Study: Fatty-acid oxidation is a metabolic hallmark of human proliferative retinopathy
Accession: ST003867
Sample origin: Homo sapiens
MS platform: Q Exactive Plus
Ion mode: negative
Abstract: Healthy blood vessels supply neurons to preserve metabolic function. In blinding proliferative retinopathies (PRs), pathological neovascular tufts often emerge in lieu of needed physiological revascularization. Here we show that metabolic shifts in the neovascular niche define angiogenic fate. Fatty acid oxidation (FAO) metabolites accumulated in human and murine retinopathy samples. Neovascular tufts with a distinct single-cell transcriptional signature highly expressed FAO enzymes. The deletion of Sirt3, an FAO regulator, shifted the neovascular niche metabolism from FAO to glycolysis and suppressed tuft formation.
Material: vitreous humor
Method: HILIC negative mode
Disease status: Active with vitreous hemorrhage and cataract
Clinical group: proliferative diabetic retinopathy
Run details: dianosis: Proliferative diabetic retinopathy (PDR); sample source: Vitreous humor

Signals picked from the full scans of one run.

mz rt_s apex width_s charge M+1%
71.014 323 2.3e5 4 - -
175.051 323 1.9e5 5 - -
274.060 323 1.5e5 26 - -
115.004 323 4.4e5 3 - -
99.007 324 1.8e6 1 - -
117.001 324 2.0e5 27 - -
127.001 324 1.2e6 5 - -
221.060 324 3.1e5 3 - -
175.050 324 1.7e5 11 - -
76.970 324 1.3e6 2 - -
115.040 324 2.3e5 35 - -
105.019 325 8.8e5 7 - -
141.011 325 4.4e5 5 - -
129.019 325 3.5e5 4 - -
175.035 325 1.9e5 6 - -
115.004 327 4.0e5 3 - -
108.996 327 1.4e6 2 - -
514.303 327 3.6e5 123 - -
129.019 327 2.8e5 1 - -
127.001 328 9.6e5 4 - -
119.017 328 5.2e5 2 - -
71.014 328 2.4e5 2 - -
141.011 329 4.1e5 3 - -
129.019 329 3.3e5 3 - -
175.051 330 2.0e5 9 - -
108.996 331 1.4e6 2 - -
141.011 332 4.1e5 4 - -
71.014 332 2.2e5 4 - -
127.001 332 1.1e6 4 - -
115.004 332 2.7e5 4 - -
108.996 333 1.3e6 3 - -
525.344 333 1.4e5 19 1 22
129.019 333 2.9e5 4 - -
263.071 333 2.8e5 5 - -
175.035 333 1.8e5 6 - -
141.011 333 3.7e5 12 - -
119.017 334 5.3e5 3 - -
76.970 334 1.3e6 6 - -
156.997 334 2.7e5 2 - -
71.014 334 2.2e5 3 - -
135.030 335 8.3e5 3 - -
115.004 335 2.9e5 2 - -
129.019 335 2.6e5 2 - -
156.997 336 2.6e5 2 - -
175.051 336 1.8e5 3 - -
105.019 336 9.3e5 2 - -
76.970 336 1.3e6 2 - -
194.046 336 2.1e5 6 - -
96.976 337 1.7e6 1 - -
108.996 337 1.4e6 5 - -
71.014 337 2.0e5 1 - -
88.012 337 1.5e5 35 1 14
156.997 337 2.5e5 2 - -
274.105 337 1.8e5 5 - -
105.019 338 1.1e6 4 - -
76.970 338 1.3e6 3 - -
127.001 338 9.5e5 3 - -
129.019 338 2.8e5 7 - -
99.006 339 1.6e6 1 - -
96.976 339 1.6e6 3 - -
119.017 339 5.5e5 2 - -
71.014 339 1.7e5 2 - -
90.986 339 1.9e5 23 - -
175.035 340 1.8e5 17 - -
96.976 340 1.6e6 1 - -
127.001 340 8.6e5 2 - -
71.014 340 1.7e5 2 - -
122.022 340 1.4e5 16 - -
108.996 341 1.3e6 4 - -
135.030 341 7.4e5 5 - -
214.082 341 2.4e5 24 - -
76.970 341 1.1e6 2 - -
99.006 342 1.6e6 2 - -
96.976 342 1.4e6 2 - -
76.970 342 1.3e6 3 - -
119.017 342 5.7e5 5 - -
127.001 342 8.9e5 3 - -
115.004 342 2.2e5 5 - -
105.019 343 1.1e6 4 - -
135.030 343 7.3e5 4 - -
96.976 343 1.3e6 2 - -
485.224 343 2.3e5 5 1 25
175.051 343 1.8e5 12 - -
115.004 344 2.3e5 1 - -
175.050 344 1.7e5 8 - -
108.996 345 1.2e6 3 - -
71.014 345 1.7e5 3 - -
127.001 345 8.6e5 3 1 6
129.019 345 2.7e5 2 - -
115.004 345 2.0e5 2 - -
99.006 346 1.6e6 3 - -
96.976 346 1.3e6 3 - -
141.012 346 3.5e5 8 - -
129.019 346 2.5e5 2 - -
105.019 346 1.1e6 3 - -
127.002 347 7.3e5 2 - -
115.004 347 2.2e5 2 - -
135.030 347 7.3e5 17 - -
476.291 347 1.4e5 24 - -
119.017 348 5.1e5 4 - -
96.976 348 1.3e6 2 - -
115.004 349 2.0e5 2 - -
175.051 349 1.7e5 12 - -
96.977 350 1.0e6 2 - -
141.012 351 3.1e5 11 - -
156.997 351 1.8e5 2 - -
441.198 351 4.4e5 5 - -
115.004 351 1.9e5 2 - -
99.006 351 1.4e6 3 - -
127.001 351 7.8e5 4 - -
96.976 353 1.2e6 1 - -
156.997 353 1.8e5 6 - -
108.996 353 1.3e6 9 - -
155.947 353 3.8e5 69 - -
115.004 353 1.9e5 2 - -
99.006 355 1.4e6 2 - -
119.017 355 4.7e5 4 - -
71.014 355 1.8e5 5 - -
175.036 355 1.7e5 9 - -
96.976 355 1.2e6 3 - -
127.001 355 7.6e5 2 - -
129.019 355 2.2e5 3 - -
215.074 355 2.8e5 48 - -
397.172 356 5.9e5 6 - -
115.004 356 1.9e5 7 - -
87.009 356 1.8e6 2 - -
127.001 357 6.3e5 1 - -
130.087 357 1.4e5 100 - -
127.001 358 7.0e5 2 - -
156.997 358 2.0e5 12 - -
119.017 359 4.9e5 3 - -
160.912 359 2.3e5 42 - -
129.019 359 2.2e5 8 - -
76.970 360 1.2e6 2 - -
175.051 360 1.7e5 18 - -
476.339 360 1.5e5 39 - -
142.020 360 1.7e6 4 - -
127.001 360 7.0e5 9 - -
213.985 360 1.8e5 4 - -
119.017 361 4.5e5 11 - -
99.006 361 1.4e6 1 1 2
212.065 361 3.5e5 50 - -
141.011 361 3.1e5 13 1 17
71.014 361 1.5e5 2 - -
175.025 361 1.3e6 10 - -
158.989 361 3.3e5 73 - -
115.004 362 1.7e5 5 - -
113.022 362 5.7e5 1 - -
214.079 362 1.7e5 14 - -
71.014 362 1.7e5 2 - -
353.146 363 7.1e5 6 - -
99.006 364 1.4e6 3 - -
105.019 364 1.3e6 2 - -
135.030 364 6.4e5 7 - -
463.307 364 1.5e5 55 - -
254.961 364 4.8e5 170 - -
71.014 365 1.4e5 2 - -
76.970 366 1.2e6 1 - -
108.996 366 1.1e6 4 - -
113.022 366 6.4e5 11 - -
105.019 366 1.4e6 2 - -
99.006 366 1.2e6 8 - -
96.976 366 9.5e5 3 - -
142.020 366 1.6e6 9 1 2
309.119 366 3.1e5 6 - -
260.023 366 3.4e5 6 - -
172.950 366 1.4e5 30 - -
175.051 369 1.5e5 3 - -
239.017 369 7.9e5 6 - -
155.947 369 3.5e5 2 - -
115.004 370 1.7e5 3 - -
120.013 370 2.1e5 5 - -
108.996 371 1.0e6 2 - -
142.020 371 1.3e6 2 - -
76.970 373 1.4e6 6 - -
105.019 373 1.3e6 4 - -
87.009 373 1.2e6 12 - -
99.006 373 1.1e6 2 - -
155.947 373 3.9e5 7 - -
108.996 373 1.2e6 3 - -
127.001 373 5.2e5 1 1 4
71.014 373 1.5e5 2 - -
115.004 373 1.6e5 3 - -
119.017 374 4.5e5 5 - -
99.006 375 1.1e6 3 1 4
142.020 375 1.4e6 6 - -
96.976 375 8.5e5 5 - -
135.030 375 6.0e5 3 - -
172.950 375 1.6e5 5 - -
95.980 375 3.1e5 57 - -
141.012 375 2.2e5 9 - -
71.014 375 1.6e5 2 - -
408.284 376 2.5e5 143 - -
175.025 376 1.0e6 3 - -
127.001 376 5.8e5 3 - -
175.051 376 1.5e5 8 - -
242.176 376 1.4e5 33 - -
132.996 377 2.3e5 143 - -
127.001 378 5.7e5 1 - -
115.004 379 1.6e5 4 - -
142.021 379 1.2e6 2 - -
270.935 380 2.1e5 78 - -
175.051 380 1.4e5 7 - -
127.001 380 5.4e5 3 - -
71.014 380 1.7e5 1 - -
76.970 380 1.4e6 4 - -
105.019 380 1.3e6 3 - -
175.025 380 9.3e5 7 - -
135.030 380 5.9e5 3 - -
116.929 380 5.0e5 51 - -
115.004 380 1.7e5 2 - -
108.996 381 1.2e6 3 - -
156.997 381 1.5e5 15 - -
119.017 381 4.9e5 17 - -
129.019 382 2.3e5 19 - -
76.970 382 1.4e6 2 - -
142.020 383 1.2e6 6 - -
99.006 383 1.1e6 3 - -
175.051 383 1.5e5 5 - -
115.004 384 1.5e5 3 - -
135.030 384 5.7e5 2 - -
71.014 384 1.4e5 2 - -
105.019 385 1.3e6 4 - -
212.066 385 3.3e5 23 - -
141.011 385 2.1e5 11 - -
175.035 385 1.8e5 27 - -
127.001 385 5.5e5 10 - -
87.009 385 6.6e5 2 - -
175.050 385 1.5e5 6 - -
129.019 386 2.1e5 4 - -
105.019 386 1.3e6 3 - -
108.996 387 1.1e6 2 - -
99.006 387 1.0e6 5 - -
141.011 387 2.2e5 3 - -
172.950 387 1.7e5 5 - -
175.036 387 1.6e5 6 - -
115.004 387 1.9e5 3 - -
141.023 388 2.2e5 21 - -
71.014 388 1.6e5 4 - -
493.318 388 4.7e5 145 - -
150.056 388 2.7e5 7 - -
115.004 388 1.9e5 1 - -
175.051 388 1.8e5 10 - -
105.019 388 1.3e6 5 - -
175.037 388 1.6e5 2 - -
108.996 389 9.9e5 1 - -
99.006 389 9.6e5 9 - -
129.019 389 2.4e5 3 - -
175.025 390 7.2e5 2 - -
172.951 390 1.5e5 10 - -
175.035 390 1.5e5 4 - -
135.030 390 6.0e5 6 - -
115.004 390 1.8e5 2 - -
175.037 391 1.5e5 7 - -
115.004 391 2.2e5 2 - -
141.011 391 1.8e5 7 - -
175.035 391 1.7e5 12 - -
105.019 392 1.4e6 5 - -
108.996 392 1.2e6 7 - -
142.021 392 1.0e6 2 - -
135.030 392 5.9e5 3 - -
155.002 393 1.8e6 109 - -
175.025 393 8.0e5 2 - -
172.950 393 1.7e5 10 - -
71.014 393 1.5e5 9 - -
127.001 393 5.1e5 4 - -
87.009 393 5.1e5 6 - -
115.004 394 1.9e5 2 - -
135.030 395 5.0e5 3 - -
175.051 395 1.4e5 9 - -
127.001 395 4.2e5 8 - -
115.004 396 2.2e5 3 - -
76.970 396 1.6e6 7 - -
175.025 396 6.7e5 3 - -
105.019 397 1.2e6 2 - -
141.012 397 1.7e5 8 - -
113.022 397 4.8e5 7 - -
142.020 398 1.1e6 7 - -
175.025 398 7.1e5 7 - -
212.065 399 3.2e5 26 - -
141.012 399 1.8e5 4 - -
172.950 399 1.8e5 6 - -
119.017 400 4.4e5 15 - -
71.014 400 1.7e5 7 - -
105.019 400 1.2e6 1 - -
99.006 400 9.5e5 7 - -
116.929 400 4.3e5 12 - -
105.019 401 1.3e6 4 - -
108.996 401 1.1e6 3 - -
155.947 401 4.3e5 40 - -
172.951 401 1.6e5 7 - -
135.030 402 5.3e5 1 - -
175.036 402 1.4e5 9 - -
142.021 402 1.0e6 1 - -
364.239 403 2.3e5 149 - -
76.970 403 1.3e6 2 - -
175.051 403 1.5e5 14 - -
105.019 404 1.3e6 3 1 5
141.011 404 1.5e5 11 1 14
115.004 404 2.8e5 7 - -
136.007 405 2.0e5 6 - -
76.970 406 1.3e6 1 - -
99.006 406 7.3e5 2 - -
175.025 406 6.2e5 3 - -
115.004 406 2.7e5 2 - -
142.020 407 9.0e5 1 - -
71.014 407 1.7e5 3 - -
99.006 408 7.8e5 3 - -
105.019 408 1.3e6 5 - -
172.950 409 1.7e5 9 - -
175.036 409 1.6e5 9 - -
105.019 410 1.4e6 3 1 5
99.006 410 7.1e5 1 - -
116.929 410 3.9e5 23 - -
467.302 410 2.0e5 76 - -
175.051 410 1.6e5 11 1 9
141.022 410 1.6e5 11 - -
115.004 411 4.1e5 4 - -
99.006 411 7.2e5 2 - -
119.017 412 4.2e5 13 - -
127.001 412 3.8e5 19 - -
258.062 412 1.4e5 4 - -
108.996 412 1.0e6 15 - -
172.951 412 2.0e5 12 - -
175.036 412 1.5e5 6 - -
71.014 412 2.0e5 6 - -
99.006 413 7.0e5 3 - -
135.030 413 5.8e5 2 - -
135.030 416 5.7e5 2 - -
175.035 416 1.6e5 11 - -
115.004 416 8.4e5 5 - -
175.051 416 1.6e5 13 - -
141.023 416 1.5e5 10 - -
89.024 417 1.8e6 4 - -
188.057 417 1.2e6 5 - -
205.072 418 3.7e5 8 - -
155.002 418 1.9e6 5 - -
230.067 418 1.8e5 5 1 12
189.077 420 1.9e5 9 - -
76.970 420 1.6e6 11 - -
119.017 420 3.5e5 1 - -
187.061 420 2.0e5 11 - -
218.067 420 1.7e5 4 - -
115.004 421 1.0e6 3 - -
89.024 421 1.9e6 2 - -
119.017 421 3.8e5 9 - -
172.950 421 2.2e5 17 - -
175.035 421 1.6e5 9 - -
129.056 422 1.5e5 25 - -
173.046 422 3.3e5 9 1 17
99.006 422 7.2e5 3 - -
155.002 422 1.9e6 3 - -
155.947 422 4.4e5 9 - -
156.030 422 2.2e5 5 - -
88.040 423 2.9e5 2 - -
130.051 423 1.1e6 5 1 6
145.051 423 5.5e5 2 - -
114.020 423 3.6e5 5 - -
115.004 424 1.2e6 2 - -
159.066 424 4.1e5 7 - -
191.020 424 3.6e5 6 - -
173.082 424 2.4e5 8 - -
243.160 424 1.9e5 7 - -
201.113 424 1.8e5 7 - -
99.045 424 5.2e5 3 1 8
201.077 424 3.0e5 7 1 17
187.098 425 4.9e5 7 - -
175.061 425 2.8e5 11 - -
145.051 425 8.5e5 2 1 8
105.019 426 1.2e6 1 - -
145.051 426 9.2e5 5 - -
554.372 427 1.8e5 119 - -
76.970 427 1.6e6 4 - -
147.030 427 7.4e5 2 - -
155.947 427 4.4e5 1 - -
191.056 427 3.7e5 9 1 6
203.093 427 3.6e5 6 - -
175.051 427 1.5e5 3 - -
108.996 427 1.1e6 9 - -
117.019 428 1.8e6 2 - -
157.051 428 1.5e5 6 - -
115.004 428 1.3e6 5 - -
129.019 428 4.7e5 2 - -
105.019 428 1.2e6 2 - -
212.067 428 3.2e5 29 - -
152.986 428 1.8e5 6 - -
223.046 430 2.6e5 4 - -
89.024 430 1.9e6 8 - -
177.040 430 1.2e6 76 - -
155.947 430 5.5e5 7 1 11
87.045 430 4.2e5 7 - -
142.999 430 2.6e5 8 - -
113.024 430 1.9e5 9 - -
148.033 430 1.6e5 4 - -
129.019 430 6.8e5 3 1 4
219.051 431 3.0e5 5 1 8
117.014 431 1.9e5 4 - -
133.014 432 6.1e5 1 - -
71.014 432 4.1e5 18 - -
271.064 432 1.7e5 8 - -
